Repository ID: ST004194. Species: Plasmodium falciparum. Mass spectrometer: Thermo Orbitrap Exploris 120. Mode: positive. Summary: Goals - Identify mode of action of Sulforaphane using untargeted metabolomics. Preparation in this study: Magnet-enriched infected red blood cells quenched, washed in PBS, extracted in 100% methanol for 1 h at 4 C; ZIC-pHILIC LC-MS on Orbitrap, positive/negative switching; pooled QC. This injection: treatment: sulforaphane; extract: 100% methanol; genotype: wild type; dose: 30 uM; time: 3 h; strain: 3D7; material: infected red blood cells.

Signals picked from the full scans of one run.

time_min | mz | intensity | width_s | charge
1.06 | 270.728 | 3.6e5 | 91 | -
1.07 | 171.113 | 1.3e6 | 17 | -
1.14 | 679.473 | 3.1e5 | 7 | -
1.15 | 90.091 | 1.4e6 | 12 | -
1.29 | 75.613 | 9.9e5 | 28 | -
1.30 | 144.982 | 1.6e6 | 5 | 1
1.33 | 227.168 | 3.4e5 | 53 | -
1.35 | 171.113 | 1.4e6 | 14 | -
1.35 | 679.473 | 2.8e5 | 15 | -
1.47 | 340.246 | 4.3e5 | 33 | -
1.47 | 104.107 | 3.2e5 | 7 | -
1.50 | 227.169 | 4.2e5 | 18 | -
1.50 | 679.550 | 3.1e5 | 5 | -
1.52 | 88.076 | 8.6e5 | 13 | -
1.55 | 117.139 | 7.7e5 | 12 | -
1.56 | 144.982 | 1.7e6 | 13 | -
1.61 | 88.076 | 8.6e5 | 6 | -
1.61 | 679.549 | 3.1e5 | 7 | -
1.63 | 340.248 | 4.6e5 | 19 | -
1.64 | 171.113 | 1.4e6 | 14 | -
1.66 | 679.473 | 3.0e5 | 18 | -
1.67 | 315.300 | 3.2e5 | 61 | -
1.69 | 171.113 | 1.4e6 | 5 | -
1.69 | 453.317 | 2.6e5 | 56 | 1
1.70 | 227.677 | 1.4e6 | 50 | -
1.73 | 75.613 | 1.0e6 | 19 | -
1.78 | 340.277 | 2.3e5 | 115 | -
1.81 | 340.246 | 4.5e5 | 26 | 2
1.81 | 227.168 | 3.1e5 | 16 | -
1.84 | 171.113 | 1.5e6 | 6 | -
1.85 | 90.091 | 1.5e6 | 39 | -
1.87 | 95.060 | 4.9e5 | 83 | -
1.87 | 389.812 | 3.8e5 | 43 | 2
1.90 | 171.113 | 1.4e6 | 4 | -
1.95 | 171.149 | 7.5e5 | 137 | -
1.95 | 112.087 | 5.7e5 | 94 | -
1.96 | 74.096 | 6.5e5 | 82 | -
1.96 | 349.265 | 2.8e5 | 44 | -
1.98 | 72.081 | 6.7e5 | 22 | -
1.98 | 227.168 | 3.0e5 | 13 | -
1.98 | 104.107 | 2.7e5 | 20 | -
2.01 | 171.113 | 1.6e6 | 6 | -
2.01 | 88.076 | 8.9e5 | 23 | -
2.02 | 144.982 | 1.8e6 | 11 | -
2.02 | 348.773 | 3.0e5 | 47 | -
2.07 | 453.364 | 7.4e5 | 40 | 1
2.08 | 100.112 | 5.7e5 | 95 | -
2.08 | 679.550 | 4.0e5 | 44 | -
2.12 | 88.076 | 9.5e5 | 6 | -
2.13 | 90.091 | 1.6e6 | 11 | -
2.13 | 117.139 | 1.2e6 | 48 | -
2.13 | 166.089 | 3.9e5 | 59 | -
2.13 | 186.124 | 3.4e5 | 90 | -
2.15 | 171.113 | 1.5e6 | 9 | -
2.16 | 146.980 | 9.0e5 | 76 | -
2.16 | 340.246 | 4.2e5 | 14 | 2
2.18 | 340.249 | 4.4e5 | 5 | 2
2.18 | 227.169 | 3.7e5 | 10 | -
2.21 | 227.169 | 2.8e5 | 18 | -
2.22 | 462.349 | 4.0e5 | 45 | -
2.22 | 926.816 | 2.8e5 | 11 | 1
2.22 | 878.810 | 2.8e5 | 14 | -
2.22 | 313.176 | 2.6e5 | 16 | -
2.24 | 75.613 | 1.0e6 | 29 | -
2.24 | 850.786 | 6.0e5 | 14 | -
2.24 | 875.789 | 5.9e5 | 15 | -
2.24 | 872.771 | 5.7e5 | 15 | 1
2.24 | 903.821 | 5.6e5 | 9 | -
2.24 | 922.785 | 3.3e5 | 14 | -
2.24 | 762.601 | 3.2e5 | 8 | -
2.25 | 84.950 | 5.6e5 | 4 | -
2.25 | 848.770 | 4.9e5 | 15 | 1
2.25 | 90.507 | 3.5e5 | 5 | -
2.28 | 679.473 | 3.6e5 | 14 | -
2.28 | 851.789 | 3.4e5 | 15 | 1
2.28 | 806.591 | 3.0e5 | 7 | 1
2.30 | 752.543 | 1.1e6 | 9 | 1
2.30 | 573.488 | 1.1e6 | 10 | 1
2.30 | 597.488 | 9.8e5 | 9 | 1
2.30 | 623.504 | 6.9e5 | 9 | 1
2.30 | 88.176 | 6.8e5 | 9 | -
2.30 | 802.560 | 6.5e5 | 10 | 1
2.30 | 651.535 | 6.5e5 | 10 | -
2.30 | 800.545 | 6.0e5 | 10 | -
2.30 | 769.502 | 6.0e5 | 8 | 1
2.30 | 795.518 | 5.2e5 | 8 | -
2.30 | 549.488 | 4.6e5 | 9 | -
2.30 | 591.535 | 4.5e5 | 8 | -
2.30 | 804.576 | 3.8e5 | 8 | 1
2.30 | 843.731 | 3.4e5 | 22 | -
2.30 | 925.805 | 3.3e5 | 14 | -
2.30 | 90.731 | 2.8e5 | 6 | -
2.30 | 654.554 | 2.8e5 | 7 | -
2.31 | 747.518 | 2.2e6 | 9 | 1
2.31 | 773.534 | 2.0e6 | 9 | 1
2.31 | 85.174 | 1.7e6 | 10 | -
2.31 | 778.560 | 1.6e6 | 9 | 1
2.31 | 88.065 | 1.5e6 | 10 | -
2.31 | 771.518 | 1.5e6 | 10 | 1
2.31 | 780.575 | 1.5e6 | 8 | 1
